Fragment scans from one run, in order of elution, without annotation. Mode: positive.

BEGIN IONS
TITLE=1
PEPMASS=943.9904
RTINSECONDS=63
269.132 13
578.686 17
631.660 9
644.892 9
656.286 9
727.151 10
753.083 11
767.316 17
843.814 9
943.984 100
END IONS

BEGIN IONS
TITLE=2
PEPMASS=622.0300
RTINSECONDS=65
372.948 9
381.193 11
449.229 11
492.001 12
494.343 8
529.975 8
540.031 12
551.037 8
586.142 8
622.028 100
END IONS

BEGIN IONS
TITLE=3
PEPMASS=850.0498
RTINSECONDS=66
337.094 13
496.915 14
586.999 12
593.877 8
600.489 15
659.042 8
696.394 11
790.047 11
808.001 100
808.991 13
END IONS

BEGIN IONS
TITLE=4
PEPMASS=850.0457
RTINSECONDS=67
506.459 8
593.461 11
642.193 9
643.374 6
651.850 7
655.020 7
675.353 11
686.677 10
808.008 100
809.046 12
END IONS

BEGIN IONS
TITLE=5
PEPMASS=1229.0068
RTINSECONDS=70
732.937 27
788.230 30
812.784 20
870.562 15
881.195 15
904.575 12
916.869 16
988.861 19
1226.227 13
1229.001 100
END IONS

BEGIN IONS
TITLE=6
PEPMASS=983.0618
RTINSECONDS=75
192.055 12
543.888 10
622.944 12
651.839 11
720.975 14
830.094 10
894.019 14
922.010 100
923.041 10
923.999 12
END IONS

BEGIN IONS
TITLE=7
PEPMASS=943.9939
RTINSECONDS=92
396.485 12
498.819 8
502.833 12
619.024 15
687.842 12
756.540 8
781.364 8
789.795 8
807.879 8
943.991 100
END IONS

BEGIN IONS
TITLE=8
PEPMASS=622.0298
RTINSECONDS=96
237.073 9
322.056 9
331.061 8
409.080 8
443.398 9
468.036 8
477.991 14
540.003 10
558.029 11
622.026 100
END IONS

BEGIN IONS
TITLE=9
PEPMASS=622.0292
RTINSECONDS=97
263.138 10
275.093 12
325.058 13
369.936 11
406.413 9
505.098 8
536.434 8
540.009 20
558.008 16
622.024 100
END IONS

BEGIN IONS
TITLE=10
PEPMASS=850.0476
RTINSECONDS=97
336.912 9
378.106 10
549.265 9
574.761 13
589.880 8
612.254 13
626.017 7
735.536 9
808.002 100
808.986 17
END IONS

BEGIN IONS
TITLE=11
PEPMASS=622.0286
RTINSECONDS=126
185.948 11
330.997 8
356.857 12
390.048 8
393.971 11
403.485 8
456.054 11
540.004 20
607.812 11
622.033 100
END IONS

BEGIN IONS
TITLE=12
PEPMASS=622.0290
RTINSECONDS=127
343.983 9
352.818 16
376.923 13
420.997 9
428.992 10
475.999 11
494.008 12
540.000 10
554.129 10
622.027 100
END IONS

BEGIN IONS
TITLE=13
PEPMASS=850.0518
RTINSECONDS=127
573.627 10
575.114 11
580.913 10
592.784 9
607.175 10
650.042 9
738.987 9
808.006 100
808.993 9
809.999 12
END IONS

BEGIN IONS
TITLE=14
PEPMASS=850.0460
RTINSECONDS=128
353.274 15
411.939 11
440.489 13
472.749 12
549.856 10
594.328 12
660.926 12
739.170 11
807.997 100
808.982 16
END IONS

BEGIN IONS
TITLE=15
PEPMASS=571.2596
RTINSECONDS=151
227.020 19
245.047 16
256.970 15
301.075 100
302.074 15
311.085 17
352.005 15
376.082 18
442.894 20
459.051 20
END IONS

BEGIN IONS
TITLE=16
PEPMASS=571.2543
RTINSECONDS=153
219.049 12
243.109 14
264.030 14
291.157 16
291.179 14
293.173 27
301.072 100
302.079 18
313.031 12
352.133 14
END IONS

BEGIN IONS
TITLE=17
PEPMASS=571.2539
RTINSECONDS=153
276.134 8
291.164 17
293.175 35
294.178 9
301.074 100
302.073 9
314.966 10
365.994 9
459.107 7
497.115 7
END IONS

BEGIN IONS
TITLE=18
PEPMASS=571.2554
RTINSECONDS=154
275.005 4
293.170 27
301.074 100
302.073 21
333.353 4
END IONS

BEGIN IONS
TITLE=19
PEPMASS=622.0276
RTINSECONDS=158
283.133 16
339.090 17
386.095 16
405.744 12
410.034 16
426.107 14
437.696 12
458.005 12
594.335 13
622.031 100
END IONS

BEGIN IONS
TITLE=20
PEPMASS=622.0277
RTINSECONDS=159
233.154 14
293.174 13
315.074 11
335.100 11
339.083 11
359.047 11
393.083 10
455.998 11
540.006 21
622.034 100
END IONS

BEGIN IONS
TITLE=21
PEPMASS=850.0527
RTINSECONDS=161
213.070 16
379.067 19
440.506 16
481.105 18
510.042 16
556.841 21
600.851 18
612.163 17
623.125 23
808.002 100
END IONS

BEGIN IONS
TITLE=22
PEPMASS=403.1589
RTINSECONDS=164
207.060 9
209.138 10
212.134 7
213.074 17
218.059 9
220.098 100
221.094 15
221.115 7
268.968 8
269.113 9
END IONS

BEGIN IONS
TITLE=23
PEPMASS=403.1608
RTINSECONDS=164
167.045 7
213.071 14
218.038 7
220.096 100
220.133 10
221.101 15
242.064 9
245.151 9
325.103 7
335.162 10
END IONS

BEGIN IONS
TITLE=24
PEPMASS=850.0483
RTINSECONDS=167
186.052 16
216.123 15
407.223 14
510.883 16
538.082 15
603.510 15
625.168 16
682.159 14
808.002 100
808.999 17
END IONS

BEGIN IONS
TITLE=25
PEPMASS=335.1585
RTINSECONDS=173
191.047 21
192.106 100
193.105 14
229.118 16
233.124 15
247.104 12
256.260 9
303.820 10
307.947 11
308.925 20
END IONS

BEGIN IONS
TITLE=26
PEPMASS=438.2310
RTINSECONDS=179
182.100 47
217.134 39
253.073 32
268.058 42
294.167 37
304.122 35
327.150 31
360.186 38
378.115 35
438.237 100
END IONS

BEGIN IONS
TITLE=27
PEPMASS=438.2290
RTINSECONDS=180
182.101 49
208.098 100
213.134 67
246.085 66
254.029 62
264.124 46
266.077 52
309.046 50
350.108 52
391.178 47
END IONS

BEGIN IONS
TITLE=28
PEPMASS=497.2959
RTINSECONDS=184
213.124 100
233.003 28
246.092 14
277.175 21
304.122 15
316.924 17
345.667 15
376.188 14
383.211 21
482.258 15
END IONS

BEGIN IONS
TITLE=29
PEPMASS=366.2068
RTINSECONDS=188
195.063 16
208.098 100
213.126 21
223.997 14
233.140 21
261.128 27
270.135 21
279.143 39
307.182 19
349.405 16
END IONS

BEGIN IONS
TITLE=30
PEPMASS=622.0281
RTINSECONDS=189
281.148 51
287.987 48
400.096 46
404.131 50
408.036 45
493.958 51
534.142 41
540.006 100
559.013 49
589.186 42
END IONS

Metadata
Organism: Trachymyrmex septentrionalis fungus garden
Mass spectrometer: maXis
Study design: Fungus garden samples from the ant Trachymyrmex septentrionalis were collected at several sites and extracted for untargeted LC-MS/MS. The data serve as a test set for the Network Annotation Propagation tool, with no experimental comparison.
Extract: dichloromethane/methanol
Method: C18 reversed phase, ESI, maXis Q-TOF
Material: fungus garden
Dataset: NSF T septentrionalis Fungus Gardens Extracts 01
